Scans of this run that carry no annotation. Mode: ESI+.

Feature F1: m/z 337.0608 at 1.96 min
132.0399 [7] / 138.0991 [6] / 146.0910 [4] / 160.0799 [4] / 175.0692 [22] / 178.0522 [4] / 203.1016 [100] / 204.0337 [70] / 217.0859 [67] / 221.0721 [11] / 233.1090 [20] / 247.1053 [93] / 275.1502 [7] / 279.1247 [64] / 291.1167 [13] / 293.1404 [12]

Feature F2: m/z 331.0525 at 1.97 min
198.0777 [4] / 225.1209 [11] / 269.1159 [34] / 271.1053 [3] / 273.1892 [4] / 286.2601 [8] / 287.1129 [100] / 287.7912 [5]

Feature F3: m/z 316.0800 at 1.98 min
195.1927 [17] / 199.1974 [4] / 207.2213 [8] / 211.2055 [28] / 213.2325 [8] / 225.2409 [13] / 239.2130 [100] / 253.2828 [28] / 256.2893 [34] / 258.1984 [4] / 271.2049 [32]

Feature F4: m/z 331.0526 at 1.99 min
225.0472 [12] / 269.0809 [28] / 271.1237 [5] / 273.1510 [5] / 286.3011 [7] / 287.0898 [100]

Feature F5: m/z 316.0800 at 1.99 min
124.1565 [4] / 138.1823 [33] / 154.1391 [22] / 156.1545 [15] / 163.1951 [8] / 166.2124 [3] / 168.1398 [7] / 183.1012 [9] / 195.1189 [18] / 199.1269 [5] / 207.1386 [8] / 211.1540 [29] / 212.1361 [3] / 213.1612 [9] / 225.1706 [17] / 239.1540 [100] / 240.1479 [5] / 253.2144 [32] / 255.2024 [9] / 258.1294 [13] / 271.1400 [33]

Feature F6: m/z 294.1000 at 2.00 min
132.1044 [19] / 133.0927 [11] / 160.0612 [100] / 161.0516 [85] / 247.1232 [5] / 248.1675 [14]

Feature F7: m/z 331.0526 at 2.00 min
198.1115 [4] / 225.1521 [14] / 227.2087 [3] / 269.1199 [36] / 271.1917 [5] / 273.2063 [5] / 287.1397 [100] / 313.2560 [3]

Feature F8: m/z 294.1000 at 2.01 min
132.1096 [18] / 133.0943 [13] / 160.1086 [100] / 161.0821 [94] / 247.1428 [6] / 248.1441 [16]

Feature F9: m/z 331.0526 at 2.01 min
197.9601 [3] / 225.0383 [10] / 269.1230 [32] / 271.0793 [4] / 273.1715 [4] / 287.1251 [100] / 313.2885 [4]

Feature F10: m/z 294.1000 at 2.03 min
132.0987 [17] / 133.0991 [13] / 160.0860 [98] / 161.0555 [100] / 247.1492 [5] / 248.1595 [15]

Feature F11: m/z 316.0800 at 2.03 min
154.1123 [24] / 156.1428 [18] / 163.2023 [10] / 168.1421 [8] / 181.1884 [13] / 183.1720 [12] / 195.1344 [21] / 199.1261 [5] / 207.1545 [9] / 211.1342 [30] / 212.1289 [4] / 213.1594 [9] / 225.1629 [18] / 239.1808 [100] / 240.1854 [9] / 253.2318 [35] / 255.2156 [8] / 258.1494 [33] / 271.1812 [36] / 297.2470 [3]

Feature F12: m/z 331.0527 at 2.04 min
225.0807 [11] / 269.0813 [27] / 273.1282 [3] / 287.1111 [100] / 313.2628 [4]

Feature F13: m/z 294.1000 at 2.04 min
132.1053 [17] / 133.1059 [9] / 160.0871 [100] / 161.0724 [72] / 247.1953 [7] / 248.1660 [13]

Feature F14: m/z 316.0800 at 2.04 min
136.1389 [5] / 138.1469 [12] / 154.1099 [7] / 156.1193 [6] / 181.2063 [4] / 182.0988 [100] / 183.0630 [6] / 195.0915 [6] / 207.1276 [3] / 211.1428 [9] / 225.1529 [5] / 239.1584 [29] / 240.1223 [4] / 253.1944 [10] / 256.2520 [12] / 258.1409 [14] / 271.1619 [13]

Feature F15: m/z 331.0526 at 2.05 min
225.0471 [13] / 269.0839 [30] / 287.1150 [100]

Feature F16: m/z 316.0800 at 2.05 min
136.1620 [6] / 138.1512 [11] / 154.1277 [7] / 156.1033 [5] / 182.1009 [100] / 183.0768 [6] / 195.1134 [6] / 211.1352 [9] / 225.1606 [5] / 239.1484 [30] / 240.1616 [4] / 253.1790 [10] / 258.1421 [12] / 271.1584 [11]

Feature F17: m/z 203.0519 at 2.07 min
85.1099 [9] / 100.1342 [59] / 113.1446 [17] / 115.0469 [16] / 125.1062 [37] / 126.0923 [20] / 129.9153 [4] / 133.0423 [14] / 143.0134 [81] / 144.0795 [8] / 146.0853 [8] / 157.1124 [31] / 158.1740 [93] / 159.1530 [12] / 159.9770 [13] / 161.0729 [6] / 171.0992 [11] / 172.1589 [79] / 175.1302 [36] / 183.1915 [8] / 185.1076 [100] / 186.0776 [17]

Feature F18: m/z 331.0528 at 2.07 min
225.1240 [11] / 269.0978 [29] / 271.1482 [4] / 287.1551 [100] / 313.3122 [3]

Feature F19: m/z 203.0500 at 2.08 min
83.1153 [8] / 114.1504 [12] / 120.1164 [4] / 125.1131 [24] / 129.1174 [7] / 130.9454 [3] / 138.0646 [5] / 143.1450 [73] / 147.1822 [10] / 150.1093 [4] / 157.1692 [27] / 158.0749 [85] / 159.1456 [7] / 161.1360 [5] / 167.0655 [8] / 172.1396 [49] / 173.0408 [8] / 175.1004 [27] / 185.1629 [100] / 188.0688 [3]

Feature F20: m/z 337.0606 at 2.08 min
132.0538 [7] / 138.1166 [7] / 146.0682 [4] / 175.0948 [21] / 178.0257 [4] / 203.0966 [100] / 204.0388 [70] / 217.0885 [64] / 221.1100 [12] / 233.1082 [20] / 235.1119 [4] / 247.1238 [90] / 275.1176 [8] / 279.1409 [65] / 291.1304 [15] / 293.1570 [12]

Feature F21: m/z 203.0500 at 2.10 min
86.1181 [5] / 102.1020 [8] / 113.1277 [5] / 116.1363 [33] / 118.1358 [4] / 119.0880 [5] / 121.1297 [10] / 125.1022 [13] / 126.1685 [21] / 143.0659 [82] / 146.0640 [5] / 147.1830 [17] / 157.1841 [13] / 158.1707 [32] / 159.0592 [16] / 171.2123 [4] / 172.1368 [100] / 172.9496 [5] / 174.9239 [53] / 184.2347 [3] / 185.1333 [85]

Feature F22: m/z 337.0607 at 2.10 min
132.0761 [7] / 138.1453 [7] / 146.0757 [4] / 160.1034 [4] / 175.1079 [22] / 178.0490 [4] / 203.1227 [100] / 204.0493 [73] / 217.1060 [68] / 221.1068 [12] / 233.1020 [20] / 247.1421 [94] / 275.1329 [7] / 279.1648 [66] / 291.1220 [14] / 293.1509 [12] / 319.1783 [3]

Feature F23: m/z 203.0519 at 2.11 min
83.0275 [7] / 116.1386 [74] / 125.1117 [29] / 126.0507 [31] / 133.1520 [40] / 143.1259 [96] / 143.9431 [4] / 145.1810 [6] / 150.1622 [4] / 158.1775 [97] / 159.1118 [13] / 161.0547 [8] / 172.2058 [100] / 175.1080 [57] / 185.0779 [85] / 186.0641 [11]

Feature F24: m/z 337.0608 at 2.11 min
132.1230 [8] / 138.0771 [7] / 146.0394 [4] / 160.0663 [4] / 175.0532 [22] / 178.0577 [4] / 203.0940 [100] / 204.0281 [72] / 217.0934 [68] / 221.0810 [11] / 233.0720 [19] / 235.0944 [3] / 247.0850 [93] / 275.1108 [7] / 279.1467 [63] / 291.1022 [13] / 293.1087 [12]

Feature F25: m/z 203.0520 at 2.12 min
88.0819 [20] / 113.1133 [18] / 116.1441 [39] / 118.1418 [6] / 126.1194 [12] / 127.1299 [5] / 133.1145 [19] / 143.0559 [71] / 143.9470 [11] / 150.1285 [7] / 155.1088 [7] / 157.0605 [21] / 158.1929 [59] / 159.1602 [9] / 160.1711 [18] / 160.8091 [8] / 171.1474 [6] / 172.1695 [50] / 175.1323 [15] / 185.0861 [100] / 186.1268 [9] / 188.1336 [10]

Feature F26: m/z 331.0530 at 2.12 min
225.0838 [11] / 269.1158 [23] / 271.1378 [4] / 287.1553 [100]

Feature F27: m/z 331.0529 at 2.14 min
225.0420 [11] / 269.0815 [27] / 287.1208 [100]

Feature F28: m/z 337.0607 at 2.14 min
132.0485 [7] / 138.0979 [7] / 146.0677 [4] / 160.0687 [3] / 175.0681 [20] / 178.0535 [4] / 203.0923 [100] / 204.0538 [70] / 217.1032 [62] / 221.1048 [12] / 233.1169 [20] / 235.0951 [3] / 247.1116 [92] / 275.1353 [7] / 279.1519 [62] / 291.1469 [15] / 293.1692 [11]

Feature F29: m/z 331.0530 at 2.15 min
225.1155 [11] / 269.1081 [28] / 271.1506 [4] / 287.1165 [100]

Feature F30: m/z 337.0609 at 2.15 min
132.0351 [8] / 138.1058 [6] / 146.0757 [3] / 160.0982 [4] / 175.0595 [21] / 178.0469 [5] / 203.1047 [100] / 204.0309 [72] / 217.1125 [67] / 221.1165 [13] / 233.0846 [20] / 235.0687 [3] / 247.1279 [89] / 275.1158 [7] / 279.1429 [62] / 291.1072 [16] / 293.1548 [12]

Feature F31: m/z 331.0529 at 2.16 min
225.1068 [11] / 269.1182 [23] / 287.1324 [100]

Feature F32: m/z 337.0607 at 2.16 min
132.0618 [7] / 138.0897 [6] / 146.1410 [4] / 175.0679 [23] / 178.0290 [4] / 203.1160 [100] / 204.0287 [72] / 217.0524 [62] / 221.0618 [12] / 233.0897 [19] / 235.0885 [3] / 247.0883 [91] / 275.1181 [7] / 279.1364 [62] / 291.1151 [14] / 293.1265 [10]

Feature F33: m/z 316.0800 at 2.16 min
154.1991 [20] / 156.1666 [17] / 166.2063 [4] / 168.1603 [8] / 183.1351 [12] / 195.1401 [18] / 199.1557 [5] / 207.1676 [9] / 211.1714 [31] / 212.1305 [4] / 213.1698 [9] / 225.2143 [15] / 239.1939 [100] / 240.1853 [7] / 253.2407 [33] / 255.2076 [10] / 258.1614 [23] / 271.1957 [34] / 297.2130 [3]

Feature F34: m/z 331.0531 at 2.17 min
225.0872 [13] / 269.0631 [29] / 271.0712 [4] / 287.1080 [100] / 287.7370 [3]

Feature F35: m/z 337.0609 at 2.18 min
132.0455 [8] / 138.0947 [6] / 146.0567 [5] / 160.1135 [3] / 175.1063 [21] / 178.0572 [5] / 203.1112 [100] / 204.0324 [69] / 217.1124 [62] / 221.1213 [12] / 233.0894 [21] / 235.1309 [3] / 247.1392 [89] / 275.1227 [7] / 279.1551 [60] / 291.1428 [15] / 293.1631 [12]

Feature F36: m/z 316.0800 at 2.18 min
156.1904 [15] / 168.1852 [7] / 183.1348 [11] / 195.1530 [17] / 199.1497 [5] / 207.1721 [8] / 211.2044 [28] / 212.1911 [4] / 213.1978 [8] / 225.1979 [15] / 239.2159 [100] / 240.1978 [8] / 253.2440 [32] / 255.2208 [9] / 258.2121 [18] / 271.1876 [31] / 297.1890 [4]

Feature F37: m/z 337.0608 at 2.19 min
132.0758 [7] / 138.1143 [7] / 146.0889 [5] / 175.0817 [22] / 178.0571 [3] / 203.0999 [100] / 204.0534 [67] / 217.0894 [66] / 221.0902 [12] / 233.0925 [20] / 235.2004 [4] / 247.1105 [94] / 275.2257 [6] / 279.1549 [65] / 291.1089 [15] / 293.1666 [12]

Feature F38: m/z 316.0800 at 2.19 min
136.1618 [17] / 138.1485 [34] / 154.1028 [23] / 156.1645 [17] / 163.1731 [9] / 166.1765 [4] / 168.1061 [8] / 183.0706 [13] / 195.0910 [20] / 199.1744 [4] / 207.1233 [10] / 211.1108 [30] / 213.1347 [8] / 225.1480 [15] / 239.1149 [100] / 240.0752 [8] / 253.1732 [32] / 255.2115 [9] / 256.2589 [45] / 258.1292 [23] / 271.1336 [35] / 297.1235 [4]

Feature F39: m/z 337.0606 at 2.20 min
132.0334 [7] / 138.0795 [7] / 146.0164 [5] / 160.0525 [3] / 175.0727 [21] / 178.0886 [4] / 203.0745 [100] / 204.0214 [70] / 217.0777 [63] / 221.0735 [11] / 233.0866 [22] / 235.1002 [3] / 247.0902 [96] / 275.1100 [7] / 279.1268 [67] / 291.0938 [16] / 293.1520 [14]

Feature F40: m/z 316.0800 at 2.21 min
154.1278 [23] / 156.1530 [16] / 163.1866 [9] / 166.1898 [4] / 168.1682 [8] / 183.0880 [11] / 195.1077 [19] / 199.0940 [5] / 207.1572 [8] / 211.1321 [33] / 212.0516 [4] / 213.1568 [9] / 225.1620 [17] / 239.1538 [100] / 240.1651 [7] / 253.2311 [33] / 255.2050 [10] / 256.2526 [42] / 258.1539 [21] / 271.1487 [35] / 297.1398 [5]

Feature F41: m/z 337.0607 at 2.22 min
132.0038 [6] / 138.0644 [7] / 146.0311 [3] / 175.0469 [24] / 177.9793 [5] / 203.0851 [100] / 204.0269 [69] / 217.0645 [64] / 221.0931 [12] / 233.0748 [21] / 247.0906 [94] / 275.1325 [7] / 279.1172 [63] / 291.0917 [17] / 293.1308 [12]

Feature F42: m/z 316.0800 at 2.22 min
154.1180 [24] / 156.1483 [16] / 163.1794 [9] / 166.1875 [3] / 168.1182 [7] / 183.0885 [12] / 195.1488 [18] / 199.2053 [4] / 207.1522 [8] / 211.1403 [29] / 212.1293 [3] / 213.1569 [8] / 225.1769 [17] / 239.1698 [100] / 240.1664 [7] / 253.2161 [32] / 255.2621 [10] / 256.2538 [39] / 258.2072 [18] / 271.1537 [33] / 297.1569 [4]

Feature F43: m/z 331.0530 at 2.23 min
225.0691 [11] / 269.0726 [29] / 287.1136 [100] / 287.7215 [4]

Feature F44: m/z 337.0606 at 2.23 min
132.0429 [8] / 138.1657 [7] / 146.0335 [4] / 160.1456 [3] / 175.0882 [25] / 178.0592 [4] / 203.0965 [100] / 204.0309 [75] / 213.0981 [3] / 217.0996 [66] / 221.0951 [12] / 233.1025 [22] / 235.0959 [3] / 247.1219 [92] / 275.1212 [7] / 279.1477 [63] / 291.1328 [16] / 293.1704 [13] / 319.1196 [3]

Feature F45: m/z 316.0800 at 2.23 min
154.1586 [21] / 156.1728 [16] / 166.1824 [3] / 168.1658 [8] / 183.0758 [18] / 195.1423 [17] / 199.1273 [5] / 207.1526 [10] / 211.1610 [28] / 212.1631 [4] / 213.1684 [9] / 225.1732 [17] / 239.1692 [100] / 240.1312 [8] / 253.2393 [33] / 255.2269 [10] / 258.2071 [24] / 271.1914 [36] / 297.1973 [4]

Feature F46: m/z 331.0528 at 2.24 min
225.0814 [11] / 269.0989 [26] / 271.1086 [4] / 287.1413 [100]

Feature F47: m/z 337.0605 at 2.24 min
132.0677 [7] / 138.1173 [8] / 146.0952 [4] / 160.1045 [3] / 175.1290 [24] / 178.0684 [5] / 203.1240 [100] / 204.0515 [70] / 217.1143 [65] / 221.1251 [12] / 233.1039 [21] / 235.2360 [3] / 247.1418 [91] / 275.1621 [6] / 277.1713 [3] / 279.1701 [65] / 291.1299 [16] / 293.1748 [12]

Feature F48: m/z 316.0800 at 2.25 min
136.1823 [18] / 138.1781 [32] / 154.1237 [23] / 156.1494 [16] / 163.1960 [9] / 168.1564 [7] / 181.2082 [12] / 183.0810 [14] / 195.1275 [19] / 199.1320 [5] / 207.1142 [9] / 211.1500 [31] / 213.1764 [9] / 225.1615 [17] / 239.1474 [100] / 240.1327 [7] / 253.2140 [36] / 255.1976 [10] / 256.2469 [40] / 258.1423 [23] / 271.1529 [38] / 297.1445 [4]

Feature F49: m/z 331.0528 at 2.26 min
225.0948 [12] / 269.0942 [27] / 287.1163 [100]

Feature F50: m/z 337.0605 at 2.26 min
132.0417 [7] / 138.1198 [6] / 146.0767 [4] / 160.0740 [3] / 175.1211 [23] / 178.0492 [3] / 203.1252 [100] / 204.0382 [69] / 217.0857 [63] / 221.0937 [11] / 233.0905 [20] / 235.1420 [4] / 247.1425 [91] / 275.1320 [7] / 279.1476 [62] / 291.1198 [17] / 293.1436 [13] / 319.1537 [3]

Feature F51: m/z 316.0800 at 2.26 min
154.1374 [23] / 156.1623 [15] / 166.1743 [4] / 168.1517 [7] / 183.1072 [12] / 195.1213 [17] / 199.1658 [5] / 207.1353 [9] / 211.1448 [30] / 212.1308 [3] / 213.1677 [9] / 225.1843 [17] / 239.1731 [100] / 240.1573 [8] / 253.1999 [33] / 255.2155 [10] / 256.2526 [37] / 258.1414 [23] / 271.1425 [35] / 297.1926 [4]

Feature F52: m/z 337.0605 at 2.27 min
132.0709 [7] / 138.1079 [7] / 146.0557 [5] / 160.0859 [4] / 175.0802 [24] / 178.0471 [3] / 203.1035 [100] / 204.0410 [73] / 217.0823 [68] / 221.1032 [12] / 233.1025 [20] / 235.1739 [4] / 247.1382 [97] / 275.1364 [8] / 279.1534 [68] / 291.1160 [18] / 293.1354 [14]

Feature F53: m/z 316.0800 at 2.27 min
136.1344 [17] / 138.1737 [35] / 154.1129 [23] / 156.1020 [17] / 163.1611 [8] / 168.1878 [8] / 183.0487 [17] / 195.1017 [18] / 199.0641 [5] / 207.1120 [10] / 211.0965 [31] / 212.0705 [4] / 213.1863 [9] / 225.0981 [16] / 239.1084 [100] / 240.1046 [9] / 253.1615 [32] / 255.1666 [11] / 256.2030 [40] / 258.1277 [27] / 271.1557 [36] / 297.1360 [4]

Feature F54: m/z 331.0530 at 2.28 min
225.0549 [10] / 269.0819 [28] / 287.1166 [100]

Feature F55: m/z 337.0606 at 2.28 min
132.0942 [7] / 138.1143 [6] / 146.0634 [4] / 160.1085 [3] / 175.1256 [23] / 178.0618 [4] / 203.1374 [100] / 204.0759 [73] / 217.1013 [64] / 221.1270 [13] / 233.1310 [21] / 235.1375 [4] / 247.1446 [97] / 275.1516 [7] / 277.1852 [3] / 279.1778 [62] / 291.1791 [16] / 293.1997 [13] / 319.1917 [3]

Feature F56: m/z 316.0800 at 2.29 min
154.1741 [22] / 156.2020 [16] / 168.1903 [7] / 183.1286 [8] / 195.1701 [17] / 199.1447 [5] / 207.1657 [9] / 211.1606 [29] / 212.1769 [3] / 213.1873 [8] / 225.2207 [15] / 239.1961 [100] / 240.1702 [5] / 253.2219 [31] / 255.2594 [9] / 258.1821 [12] / 271.1792 [33] / 297.1831 [5]

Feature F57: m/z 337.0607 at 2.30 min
132.0813 [7] / 138.0919 [7] / 146.0630 [4] / 160.0982 [4] / 175.0987 [24] / 178.0450 [4] / 203.1107 [100] / 204.0497 [75] / 213.1644 [3] / 217.1014 [66] / 221.1169 [12] / 233.1212 [19] / 235.2303 [4] / 247.1406 [96] / 275.1562 [7] / 279.1486 [65] / 291.1449 [19] / 293.1588 [12]

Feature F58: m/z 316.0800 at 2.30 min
154.1807 [24] / 156.1787 [16] / 166.2154 [4] / 168.1870 [8] / 183.1165 [10] / 195.1492 [17] / 199.0949 [5] / 207.1731 [8] / 211.1641 [28] / 212.1746 [3] / 213.1733 [9] / 225.1784 [16] / 239.1818 [100] / 240.1736 [6] / 253.2438 [33] / 255.2420 [10] / 258.1971 [14] / 271.1563 [34] / 297.1751 [5]

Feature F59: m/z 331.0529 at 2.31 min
225.0748 [11] / 269.1442 [30] / 287.1315 [100] / 287.8277 [3] / 313.3233 [3]

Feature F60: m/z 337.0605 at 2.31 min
132.0464 [7] / 138.1123 [8] / 146.0349 [4] / 160.1655 [4] / 175.1039 [25] / 178.0432 [4] / 203.1104 [100] / 204.0522 [71] / 205.0453 [3] / 217.1027 [65] / 221.0907 [11] / 233.0854 [19] / 235.1083 [3] / 247.1078 [97] / 275.1315 [7] / 279.1277 [64] / 291.1115 [16] / 293.1418 [11] / 319.1963 [3]

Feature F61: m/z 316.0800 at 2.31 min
154.1671 [23] / 166.1568 [4] / 168.2152 [6] / 183.0899 [11] / 195.1214 [19] / 199.1260 [5] / 207.1429 [9] / 211.1644 [31] / 212.1244 [4] / 213.1509 [8] / 225.1776 [16] / 239.1615 [100] / 240.1430 [6] / 253.1922 [33] / 255.2265 [9] / 258.1520 [20] / 271.1667 [33] / 297.1499 [4]

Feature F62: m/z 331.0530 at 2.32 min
225.0869 [11] / 269.0973 [27] / 271.0516 [3] / 287.1397 [100]

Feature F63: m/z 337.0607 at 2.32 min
132.0575 [8] / 138.1034 [7] / 146.0734 [4] / 160.0727 [4] / 175.0894 [23] / 178.0649 [3] / 203.1149 [100] / 204.0512 [72] / 217.0924 [64] / 221.1034 [11] / 233.1148 [21] / 247.1200 [96] / 275.1282 [6] / 279.1394 [61] / 291.1402 [16] / 293.1687 [12] / 319.0982 [4]

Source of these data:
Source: Homo sapiens
Acquired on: LTQ Orbitrap Velos (Thermo Scientific)
Sample: material: maternal plasma
Data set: MetaboLights MTBLS146 - GNPS Pregnancy-Induced Metabolic Phenotype Variations in Maternal Plasma
Tags: Homo sapiens
Repository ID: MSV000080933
